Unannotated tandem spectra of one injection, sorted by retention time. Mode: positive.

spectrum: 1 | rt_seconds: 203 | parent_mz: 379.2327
|peak_mz|I(rel)|
|---:|---:|
|172.0873|23|
|173.0904|3|
|198.0663|9|
|200.0814|7|
|216.0765|8|
|243.0876|100|
|244.0907|15|
|359.1344|4|
|377.1455|27|
END

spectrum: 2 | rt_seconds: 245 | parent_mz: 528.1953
|peak_mz|I(rel)|
|---:|---:|
|196.9442|10|
|214.9531|5|
|281.1361|3|
|409.1359|3|
|485.1499|7|
|486.1722|4|
|487.1663|38|
|488.1672|10|
|503.1698|9|
|504.1600|3|
|505.1758|100|
|506.1799|18|
|507.1812|9|
|523.1873|7|
END

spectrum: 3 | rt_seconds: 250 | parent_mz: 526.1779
|peak_mz|I(rel)|
|---:|---:|
|214.9515|3|
|369.1727|6|
|387.1849|9|
|405.1964|8|
|406.2017|2|
|423.2046|4|
|467.1434|2|
|485.1521|54|
|486.1558|16|
|487.1521|5|
|503.1624|100|
|504.1654|25|
|505.1620|7|
|521.1737|4|
END

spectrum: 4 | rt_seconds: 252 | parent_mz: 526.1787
|peak_mz|I(rel)|
|---:|---:|
|196.9433|4|
|232.9646|4|
|369.1736|6|
|387.1856|15|
|388.1898|3|
|405.1983|9|
|423.2067|9|
|467.1388|9|
|485.1507|63|
|486.1595|16|
|487.1483|6|
|503.1636|100|
|504.1667|25|
|505.1658|9|
END

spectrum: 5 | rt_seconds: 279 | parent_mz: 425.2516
|peak_mz|I(rel)|
|---:|---:|
|100.0768|6|
|152.8886|5|
|159.1189|5|
|185.1328|5|
|193.1217|5|
|225.0264|5|
|229.1657|8|
|249.1250|5|
|309.1393|6|
|321.1342|6|
|339.1576|9|
|341.0201|6|
|423.2350|63|
|425.2496|100|
END

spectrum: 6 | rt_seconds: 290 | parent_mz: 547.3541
|peak_mz|I(rel)|
|---:|---:|
|160.0771|16|
|297.1595|60|
|298.1626|16|
|409.2070|11|
|411.2469|13|
|421.2352|10|
|445.2292|13|
|461.2169|16|
|463.2283|11|
|479.2305|12|
|531.3611|22|
|532.3579|17|
|545.3339|20|
|547.3547|100|
END

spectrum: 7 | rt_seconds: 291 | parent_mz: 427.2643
|peak_mz|I(rel)|
|---:|---:|
|93.0692|4|
|155.0877|2|
|169.0986|4|
|269.1335|3|
|281.1068|2|
|299.1493|2|
|333.1786|2|
|349.1685|2|
|353.2485|2|
|367.1820|5|
|371.2559|4|
|424.2417|3|
|425.2487|10|
|427.2656|100|
END

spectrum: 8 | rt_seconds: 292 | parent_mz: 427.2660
|peak_mz|I(rel)|
|---:|---:|
|100.0724|3|
|107.0846|4|
|121.1022|3|
|133.1014|6|
|211.0640|4|
|253.1960|3|
|255.2081|7|
|266.1378|4|
|291.1251|3|
|353.2495|9|
|367.1867|4|
|385.1927|4|
|425.2479|19|
|427.2672|100|
END

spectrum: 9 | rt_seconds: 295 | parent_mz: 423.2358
|peak_mz|I(rel)|
|---:|---:|
|105.0678|4|
|147.1169|6|
|217.1598|4|
|227.1475|5|
|247.0918|5|
|255.0955|5|
|269.1080|5|
|299.1490|9|
|335.1886|5|
|337.1269|4|
|353.2478|7|
|367.1789|10|
|421.2191|11|
|423.2353|100|
END

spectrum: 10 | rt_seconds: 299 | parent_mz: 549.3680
|peak_mz|I(rel)|
|---:|---:|
|443.2062|5|
|481.2508|5|
|531.3611|24|
|532.3603|17|
|547.3170|7|
|547.3589|10|
|549.3674|100|
END

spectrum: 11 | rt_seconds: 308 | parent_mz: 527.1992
|peak_mz|I(rel)|
|---:|---:|
|165.0908|9|
|355.2643|7|
|393.2098|44|
|394.2155|18|
|395.2985|5|
|411.2226|100|
|412.2239|12|
|429.2322|42|
|430.2331|10|
|447.2422|20|
|465.2578|6|
|491.1737|8|
|509.1854|24|
|527.1998|40|
END

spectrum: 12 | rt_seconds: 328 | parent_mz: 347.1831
|peak_mz|I(rel)|
|---:|---:|
|122.0579|5|
|133.1025|5|
|159.1202|6|
|236.9978|5|
|239.1793|7|
|261.1450|20|
|263.0970|9|
|281.1054|11|
|299.1158|15|
|325.1400|6|
|347.1823|100|
END

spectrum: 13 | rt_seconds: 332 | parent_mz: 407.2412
|peak_mz|I(rel)|
|---:|---:|
|111.0802|6|
|135.1157|7|
|147.1193|10|
|157.1000|8|
|161.1331|6|
|191.1124|8|
|239.0578|11|
|243.0960|6|
|255.2066|7|
|257.0639|7|
|275.0784|12|
|363.1461|7|
|405.2272|13|
|407.2405|100|
END

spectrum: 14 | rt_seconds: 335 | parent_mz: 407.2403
|peak_mz|I(rel)|
|---:|---:|
|145.1027|3|
|283.1537|4|
|309.1638|3|
|335.1828|6|
|335.2359|4|
|336.2024|3|
|407.2399|100|
END

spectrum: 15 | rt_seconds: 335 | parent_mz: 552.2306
|peak_mz|I(rel)|
|---:|---:|
|395.2266|82|
|396.2300|16|
|413.2359|87|
|414.2400|27|
|431.2474|36|
|449.2558|9|
|493.1933|91|
|494.1960|35|
|495.1945|8|
|511.2039|100|
|512.2068|24|
|513.2023|8|
|529.2130|55|
|530.2141|14|
END

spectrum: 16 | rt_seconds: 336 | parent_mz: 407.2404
|peak_mz|I(rel)|
|---:|---:|
|283.1516|6|
|405.2029|4|
|407.2402|100|
END

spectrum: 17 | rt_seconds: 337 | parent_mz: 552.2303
|peak_mz|I(rel)|
|---:|---:|
|357.2792|11|
|395.2267|90|
|396.2285|24|
|413.2363|83|
|414.2406|32|
|431.2472|28|
|493.1931|79|
|494.1982|24|
|495.1939|10|
|511.2036|100|
|512.2057|23|
|529.2164|89|
|530.2201|29|
|547.2215|15|
END

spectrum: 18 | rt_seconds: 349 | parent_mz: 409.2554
|peak_mz|I(rel)|
|---:|---:|
|107.0864|6|
|131.0850|5|
|135.1189|5|
|159.1165|6|
|305.1426|5|
|309.2675|6|
|327.2689|8|
|331.1593|8|
|337.2587|5|
|338.2679|6|
|349.1683|13|
|355.2574|6|
|356.2662|6|
|409.2556|100|
END

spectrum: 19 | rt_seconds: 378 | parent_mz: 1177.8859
|peak_mz|I(rel)|
|---:|---:|
|339.2685|6|
|357.2796|100|
|358.2829|26|
|359.2864|4|
|373.2746|3|
|375.2899|17|
|376.2932|5|
|767.5818|3|
|785.5920|12|
|786.5955|7|
END

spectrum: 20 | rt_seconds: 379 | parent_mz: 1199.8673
|peak_mz|I(rel)|
|---:|---:|
|413.2669|58|
|414.2703|17|
|415.2822|100|
|416.2862|25|
|417.2896|4|
|433.2935|12|
|434.2981|3|
|807.5745|15|
|808.5789|8|
|809.5797|2|
END

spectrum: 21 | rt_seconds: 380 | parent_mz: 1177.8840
|peak_mz|I(rel)|
|---:|---:|
|339.2689|7|
|355.2639|6|
|357.2794|100|
|358.2827|29|
|359.2857|3|
|373.2746|9|
|374.2792|3|
|375.2900|16|
|376.2931|4|
|783.5762|3|
|784.5789|2|
|785.5917|9|
|786.5986|4|
END

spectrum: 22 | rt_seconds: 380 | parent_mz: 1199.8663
|peak_mz|I(rel)|
|---:|---:|
|413.2666|100|
|414.2703|34|
|415.2812|52|
|416.2869|15|
|433.2924|6|
|434.2981|3|
|805.5537|2|
|807.5763|6|
|808.5751|4|
END

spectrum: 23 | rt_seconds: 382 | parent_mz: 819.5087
|peak_mz|I(rel)|
|---:|---:|
|148.0034|5|
|397.3297|4|
|412.2497|6|
|413.2596|5|
|429.2338|64|
|430.2339|15|
|431.2426|5|
|447.2425|100|
|448.2480|39|
|465.2524|19|
|466.2540|4|
|819.5051|85|
END

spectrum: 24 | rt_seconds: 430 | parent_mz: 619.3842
|peak_mz|I(rel)|
|---:|---:|
|253.1949|9|
|331.9548|16|
|351.9602|11|
|353.9561|6|
|393.9707|25|
|413.9757|11|
|415.9742|14|
|439.3226|15|
|455.9880|19|
|475.9949|20|
|477.9898|35|
|540.0059|100|
|541.0109|7|
|558.0159|38|
END

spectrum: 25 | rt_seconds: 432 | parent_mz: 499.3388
|peak_mz|I(rel)|
|---:|---:|
|397.2412|14|
|415.2508|53|
|416.2537|9|
|433.2632|45|
|434.2660|14|
|451.2712|71|
|452.2761|8|
|497.2799|5|
|499.3405|100|
END

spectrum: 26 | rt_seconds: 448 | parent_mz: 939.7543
|peak_mz|I(rel)|
|---:|---:|
|323.2585|2|
|339.2193|21|
|340.2227|4|
|345.2385|13|
|357.2321|45|
|358.2353|9|
|359.2318|2|
|375.2432|31|
|376.2481|4|
|637.4898|2|
|639.4884|100|
|640.4913|41|
|641.4866|14|
|642.4788|4|
END

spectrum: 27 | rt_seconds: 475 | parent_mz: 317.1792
|peak_mz|I(rel)|
|---:|---:|
|84.9596|5|
|110.9762|9|
|317.1778|100|
END

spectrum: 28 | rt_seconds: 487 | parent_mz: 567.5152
|peak_mz|I(rel)|
|---:|---:|
|117.0360|8|
|117.0749|11|
|184.8880|5|
|209.0774|5|
|311.2933|10|
|315.2318|8|
|549.5056|31|
|550.5085|12|
|567.5161|100|
END

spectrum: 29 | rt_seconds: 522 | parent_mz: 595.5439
|peak_mz|I(rel)|
|---:|---:|
|131.0874|5|
|135.1145|4|
|310.3102|23|
|311.3118|6|
|343.2649|6|
|577.5295|26|
|578.5375|6|
|579.5267|4|
|595.5469|100|
END

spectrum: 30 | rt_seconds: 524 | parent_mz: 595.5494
|peak_mz|I(rel)|
|---:|---:|
|77.0038|4|
|117.0744|5|
|184.8877|5|
|310.3125|13|
|311.3117|6|
|313.2942|5|
|327.3414|4|
|331.3035|5|
|577.5418|28|
|578.5395|14|
|579.5562|4|
|593.3323|6|
|595.5503|100|
END

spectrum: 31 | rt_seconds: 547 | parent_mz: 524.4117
|peak_mz|I(rel)|
|---:|---:|
|123.0408|13|
|123.1181|5|
|165.0505|6|
|209.0772|7|
|298.3428|7|
|455.2172|5|
|522.5989|100|
END

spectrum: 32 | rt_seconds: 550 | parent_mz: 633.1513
|peak_mz|I(rel)|
|---:|---:|
|123.0418|3|
|181.0825|3|
|223.0645|9|
|225.0603|8|
|268.0040|4|
|287.0076|7|
|302.0583|3|
|356.0695|5|
|357.0636|11|
|358.0673|3|
|633.1481|100|
END

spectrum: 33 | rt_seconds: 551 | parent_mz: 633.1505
|peak_mz|I(rel)|
|---:|---:|
|223.0638|3|
|225.0638|3|
|282.0545|2|
|283.0476|4|
|287.0092|2|
|300.0580|2|
|301.0601|4|
|355.0673|5|
|356.0684|5|
|357.0678|8|
|358.0657|4|
|361.0249|3|
|373.0937|2|
|633.1493|100|
END

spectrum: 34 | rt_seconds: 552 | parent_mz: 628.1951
|peak_mz|I(rel)|
|---:|---:|
|223.0635|52|
|225.0449|37|
|266.9977|15|
|281.0511|32|
|285.0117|36|
|286.0101|13|
|299.0614|47|
|341.0207|10|
|355.0697|100|
|356.0705|37|
|357.0689|17|
|359.0292|20|
|371.0973|23|
|372.1010|10|
END

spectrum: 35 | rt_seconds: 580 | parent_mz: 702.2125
|peak_mz|I(rel)|
|---:|---:|
|223.0625|36|
|225.0453|22|
|266.9999|17|
|281.0487|28|
|285.0095|18|
|299.0607|33|
|300.0653|14|
|341.0206|23|
|355.0708|100|
|356.0709|46|
|357.0666|26|
|359.0284|30|
|371.0997|26|
|429.0865|29|
END

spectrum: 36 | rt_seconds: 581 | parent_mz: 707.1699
|peak_mz|I(rel)|
|---:|---:|
|73.0480|2|
|209.0870|1|
|223.0645|3|
|224.0614|1|
|225.0530|2|
|281.0522|2|
|299.0627|4|
|355.0716|4|
|356.0686|4|
|357.0705|6|
|358.0717|2|
|359.0248|3|
|704.7005|2|
|707.1681|100|
END

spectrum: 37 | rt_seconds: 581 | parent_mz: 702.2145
|peak_mz|I(rel)|
|---:|---:|
|207.0313|14|
|223.0636|43|
|281.0499|16|
|285.0080|29|
|299.0634|46|
|300.0638|16|
|341.0191|20|
|355.0699|100|
|356.0728|28|
|357.0636|13|
|359.0302|35|
|371.1009|25|
|429.0868|16|
|430.0901|13|
END

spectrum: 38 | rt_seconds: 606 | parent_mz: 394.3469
|peak_mz|I(rel)|
|---:|---:|
|134.0956|15|
|322.2556|4|
|392.1706|5|
|394.3497|100|
END

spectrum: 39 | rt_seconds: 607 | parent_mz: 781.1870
|peak_mz|I(rel)|
|---:|---:|
|223.0638|7|
|285.0081|4|
|286.0130|4|
|299.0619|4|
|301.0606|5|
|355.0701|10|
|356.0706|10|
|357.0700|10|
|358.0674|4|
|361.0239|4|
|371.0955|3|
|373.1012|3|
|431.0832|4|
|781.1877|100|
END

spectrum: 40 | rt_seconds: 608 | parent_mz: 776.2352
|peak_mz|I(rel)|
|---:|---:|
|149.0464|16|
|223.0640|35|
|266.9991|18|
|281.0513|33|
|285.0114|18|
|299.0630|42|
|341.0191|30|
|355.0698|100|
|356.0711|45|
|357.0688|19|
|359.0294|25|
|360.0300|14|
|371.1013|38|
|429.0858|21|
END

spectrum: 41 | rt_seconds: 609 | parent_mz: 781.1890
|peak_mz|I(rel)|
|---:|---:|
|223.0648|7|
|285.0095|8|
|299.0679|8|
|300.0592|5|
|301.0513|4|
|343.0138|4|
|355.0707|12|
|356.0699|8|
|357.0685|15|
|359.0259|4|
|359.0667|5|
|360.0310|4|
|431.0839|4|
|781.1875|100|
END

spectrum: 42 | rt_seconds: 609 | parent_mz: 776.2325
|peak_mz|I(rel)|
|---:|---:|
|223.0613|29|
|266.9995|16|
|281.0513|18|
|285.0101|31|
|299.0616|40|
|341.0157|16|
|355.0704|100|
|356.0706|42|
|357.0664|20|
|359.0281|38|
|360.0280|16|
|371.0994|32|
|429.0847|21|
|430.0877|13|
END

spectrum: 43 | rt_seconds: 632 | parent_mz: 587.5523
|peak_mz|I(rel)|
|---:|---:|
|97.0641|5|
|121.1038|5|
|123.0399|10|
|179.0667|8|
|197.0779|5|
|251.0988|4|
|311.1418|6|
|558.0241|8|
|585.3878|4|
|585.4742|5|
|587.5498|100|
END

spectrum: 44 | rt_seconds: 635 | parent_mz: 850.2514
|peak_mz|I(rel)|
|---:|---:|
|223.0649|23|
|281.0514|15|
|285.0091|19|
|299.0627|33|
|341.0179|18|
|355.0699|100|
|356.0701|29|
|357.0686|20|
|359.0288|32|
|360.0312|13|
|371.1003|41|
|372.1021|15|
|429.0895|29|
|430.0892|13|
END

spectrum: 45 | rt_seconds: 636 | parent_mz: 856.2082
|peak_mz|I(rel)|
|---:|---:|
|223.0639|14|
|225.0612|11|
|226.0432|12|
|299.0639|16|
|355.0701|32|
|356.0711|28|
|357.0681|52|
|358.0678|15|
|359.0273|14|
|361.0271|13|
|372.1029|12|
|373.0979|19|
|431.0863|15|
|856.2097|100|
END

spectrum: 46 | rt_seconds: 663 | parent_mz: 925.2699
|peak_mz|I(rel)|
|---:|---:|
|223.0642|22|
|281.0504|16|
|285.0104|20|
|299.0630|33|
|341.0181|15|
|355.0697|100|
|356.0695|36|
|357.0672|25|
|359.0289|35|
|371.1019|51|
|429.0870|37|
|430.0882|16|
|445.1184|16|
|922.0113|33|
END

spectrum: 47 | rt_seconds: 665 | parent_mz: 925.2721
|peak_mz|I(rel)|
|---:|---:|
|223.0642|21|
|281.0518|16|
|299.0621|32|
|355.0701|100|
|356.0725|28|
|357.0687|20|
|359.0292|27|
|371.1009|41|
|372.1025|23|
|429.0912|31|
|430.0856|15|
|431.0872|14|
|445.1194|18|
|922.0049|43|
END

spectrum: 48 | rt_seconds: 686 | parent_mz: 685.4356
|peak_mz|I(rel)|
|---:|---:|
|685.4354|100|
END

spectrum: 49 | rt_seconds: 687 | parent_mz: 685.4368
|peak_mz|I(rel)|
|---:|---:|
|685.4365|100|
END

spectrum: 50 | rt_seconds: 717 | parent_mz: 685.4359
|peak_mz|I(rel)|
|---:|---:|
|90.9776|6|
|123.0415|9|
|132.9846|6|
|137.0569|6|
|151.0773|5|
|158.9624|6|
|181.0867|5|
|226.9531|9|
|237.1072|5|
|251.1232|5|
|311.1499|5|
|325.1351|6|
|683.4283|6|
|685.4363|100|
END

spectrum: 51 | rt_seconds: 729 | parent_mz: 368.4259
|peak_mz|I(rel)|
|---:|---:|
|80.9459|4|
|184.8897|18|
|368.4252|100|
END

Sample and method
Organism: Acinonyx jubatus
MS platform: maXis
Preparation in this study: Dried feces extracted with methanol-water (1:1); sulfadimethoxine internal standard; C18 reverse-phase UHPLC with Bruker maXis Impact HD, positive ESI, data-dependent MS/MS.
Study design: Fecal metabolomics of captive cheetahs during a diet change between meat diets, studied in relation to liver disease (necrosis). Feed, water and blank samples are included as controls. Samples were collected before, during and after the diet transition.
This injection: time: Pre-transition; material: feces; method: C18 positive ESI maXis; health: healthy; treatment: diet change to new meat diet
Project: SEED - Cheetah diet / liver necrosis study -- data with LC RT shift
